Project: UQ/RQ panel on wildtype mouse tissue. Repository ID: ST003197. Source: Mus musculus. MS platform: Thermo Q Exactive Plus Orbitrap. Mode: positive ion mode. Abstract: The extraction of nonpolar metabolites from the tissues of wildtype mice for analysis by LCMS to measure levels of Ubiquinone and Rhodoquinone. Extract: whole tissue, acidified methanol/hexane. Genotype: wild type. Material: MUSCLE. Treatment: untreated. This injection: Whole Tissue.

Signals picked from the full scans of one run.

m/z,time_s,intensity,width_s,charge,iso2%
797.649,485,2.4e4,1,-,-
761.573,485,2.2e4,2,-,-
639.411,485,2.0e4,2,-,-
683.433,485,2.3e4,1,-,-
810.569,485,2.1e4,1,-,-
640.586,485,2.4e4,6,-,-
797.621,486,3.0e4,1,-,-
784.615,486,2.0e4,2,-,-
829.632,486,2.7e4,2,-,-
851.580,486,2.4e4,2,-,-
900.779,486,2.1e4,2,-,-
604.609,486,2.0e4,2,-,-
745.516,486,2.0e4,1,-,-
926.727,486,4.8e4,2,-,-
839.662,486,4.5e4,1,-,-
813.619,486,4.5e4,6,-,-
910.261,486,4.0e4,11,-,-
673.489,486,3.6e4,8,-,-
675.503,486,3.5e4,6,-,-
965.722,486,3.5e4,7,-,-
959.710,486,3.3e4,6,-,-
861.613,486,3.3e4,6,-,-
955.725,486,3.0e4,3,-,-
657.517,486,3.0e4,2,-,-
774.567,486,3.0e4,91,-,-
827.600,486,2.9e4,7,1,-
954.727,486,2.8e4,14,-,-
847.625,486,2.8e4,4,-,-
696.658,486,2.8e4,2,-,-
957.704,486,2.6e4,3,-,-
655.478,486,2.5e4,2,-,-
812.636,486,2.4e4,4,-,-
702.405,486,2.1e4,3,-,-
930.189,486,2.1e4,9,2,-
795.615,486,2.0e4,1,-,-
651.449,486,2.0e4,9,-,-
650.448,486,1.9e4,6,-,-
735.532,486,1.9e4,2,-,-
671.471,486,3.9e4,5,-,-
616.627,486,3.5e4,6,-,-
814.645,486,3.4e4,5,-,-
879.748,486,2.8e4,3,-,-
853.595,486,2.6e4,1,-,-
809.569,486,2.4e4,1,-,-
961.712,486,2.4e4,3,-,-
900.688,486,2.4e4,1,-,-
699.397,486,2.2e4,3,-,-
629.611,486,2.1e4,17,-,-
609.357,486,1.9e4,20,1,-
901.682,487,3.8e4,6,-,-
959.716,487,2.5e4,2,-,-
904.672,487,2.1e4,4,-,-
794.609,487,1.9e4,3,-,-
952.704,487,3.1e4,3,-,-
969.726,487,2.5e4,1,-,-
911.258,487,2.0e4,9,-,-
786.591,487,2.8e4,4,-,-
774.429,487,2.1e4,4,-,-
691.487,487,2.2e4,4,-,-
616.465,487,2.2e4,120,-,-
797.626,487,2.9e4,1,-,-
683.441,487,2.5e4,2,1,-
821.611,487,2.1e4,2,-,-
707.479,487,2.1e4,7,-,-
877.760,487,2.0e4,5,-,-
916.692,488,4.7e4,37,-,-
947.713,488,3.9e4,1,-,-
927.189,488,3.7e4,11,1,-
829.621,488,3.2e4,5,-,-
783.605,488,3.1e4,2,-,-
659.532,488,2.6e4,3,-,-
812.617,488,2.2e4,1,-,-
605.532,488,2.2e4,4,-,-
973.752,488,2.1e4,1,-,-
853.614,488,2.1e4,1,-,-
784.620,488,2.1e4,3,-,-
646.627,488,2.1e4,6,-,-
838.624,488,2.0e4,1,-,-
643.353,488,2.0e4,2,-,-
623.378,488,1.9e4,2,-,-
836.580,488,2.3e4,2,-,-
830.639,488,2.1e4,1,-,-
828.609,488,2.0e4,3,-,-
811.575,488,2.7e4,1,-,-
827.591,488,2.5e4,1,-,-
815.660,488,2.7e4,2,-,-
900.777,488,2.6e4,3,-,-
930.665,488,2.6e4,2,-,-
854.605,488,1.9e4,5,-,-
878.747,488,1.9e4,5,-,-
902.698,489,2.3e4,1,-,-
955.731,489,3.3e4,4,-,-
952.717,489,3.1e4,2,-,-
648.473,489,2.8e4,16,-,-
769.612,489,2.8e4,4,-,-
800.576,489,2.6e4,4,-,-
830.643,489,2.1e4,2,1,-
772.621,489,1.9e4,4,-,-
651.457,489,1.9e4,3,-,-
699.395,489,2.1e4,5,-,-
890.661,489,3.5e4,1,-,-
811.586,490,4.7e4,4,-,-
757.592,490,4.6e4,46,-,-
859.689,490,4.5e4,12,-,-
903.644,490,4.5e4,9,1,-
843.720,490,4.3e4,12,-,-
626.584,490,4.3e4,13,-,-
802.603,490,4.2e4,27,-,-
785.575,490,4.1e4,6,-,-
673.488,490,4.1e4,12,1,-
759.577,490,4.1e4,22,1,58
890.649,490,3.9e4,3,-,-
864.638,490,3.7e4,2,-,-
963.727,490,3.7e4,20,1,-
969.732,490,3.6e4,7,-,-
827.606,490,3.6e4,4,-,-
803.603,490,3.5e4,2,-,-
797.625,490,3.4e4,1,-,-
955.715,490,3.3e4,3,-,-
944.717,490,3.3e4,9,-,-
861.614,490,3.3e4,7,1,-
971.733,490,3.2e4,5,-,-
929.188,490,3.2e4,12,-,-
847.626,490,3.2e4,3,1,-
769.600,490,3.1e4,2,-,-
655.385,490,3.1e4,4,-,-
798.664,490,3.0e4,9,-,-
629.618,490,3.0e4,1,-,-
771.607,490,2.9e4,5,-,-
793.569,490,2.9e4,6,-,-
655.491,490,2.9e4,4,-,-
960.723,490,2.8e4,6,-,-
900.660,490,2.7e4,1,-,-
640.582,490,2.6e4,1,-,-
639.410,490,2.6e4,2,-,-
821.607,490,2.5e4,2,-,-
702.413,490,2.5e4,3,-,-
877.753,490,2.4e4,1,-,-
880.754,490,2.4e4,29,-,-
956.731,490,2.2e4,2,-,-
781.607,490,2.2e4,4,-,-
661.443,490,2.2e4,2,1,-
807.553,490,2.2e4,1,-,-
643.370,490,2.1e4,6,1,-
609.357,490,2.1e4,5,-,-
974.735,490,2.1e4,2,-,-
792.544,490,2.0e4,1,-,-
726.464,490,1.9e4,6,-,-
877.608,490,1.9e4,2,1,-
879.641,490,4.5e4,4,1,-
649.446,490,4.0e4,11,-,-
629.477,490,3.4e4,9,1,-
948.722,490,2.7e4,3,-,-
846.619,490,2.6e4,7,-,-
900.688,490,2.5e4,3,-,-
748.540,490,2.5e4,5,-,-
904.671,490,2.2e4,3,-,-
730.555,490,2.0e4,10,-,-
856.646,490,3.0e4,2,-,-
949.671,491,4.3e4,2,-,-
785.586,491,3.6e4,1,-,-
723.505,491,2.1e4,13,-,-
846.624,491,2.0e4,2,-,-
965.717,491,2.8e4,5,-,-
830.625,491,2.1e4,1,1,-
629.611,491,1.9e4,1,-,-
759.567,492,3.4e4,2,-,-
701.411,492,4.8e4,2,-,-
827.593,492,3.2e4,3,-,-
800.572,492,2.8e4,2,-,-
675.503,492,2.6e4,2,-,-
879.759,492,2.5e4,3,-,-
971.743,492,2.2e4,2,-,-
847.621,492,2.1e4,1,-,-
877.752,492,2.0e4,3,-,-
799.579,492,4.5e4,2,-,-
657.511,492,3.9e4,15,-,-
856.657,492,3.7e4,1,-,-
950.692,492,2.7e4,2,-,-
755.565,492,2.7e4,3,-,-
716.556,492,2.4e4,70,-,-
674.500,492,2.3e4,5,-,-
823.652,492,2.2e4,2,-,-
605.413,492,3.5e4,9,-,-
681.490,492,3.3e4,14,-,-
796.660,492,2.8e4,2,-,-
797.569,492,2.4e4,1,-,-
853.610,492,2.3e4,2,-,-
659.531,492,3.0e4,5,-,-
864.634,492,3.0e4,4,-,-
733.548,492,2.6e4,4,-,-
753.507,492,2.4e4,3,-,-
795.626,492,2.1e4,3,-,-
672.518,492,2.0e4,3,-,-
964.737,492,1.9e4,1,-,-
944.728,492,2.7e4,1,-,-
672.532,493,2.1e4,2,-,-
942.725,493,2.8e4,1,-,-
797.646,493,2.4e4,1,-,-
705.510,493,2.4e4,9,-,-
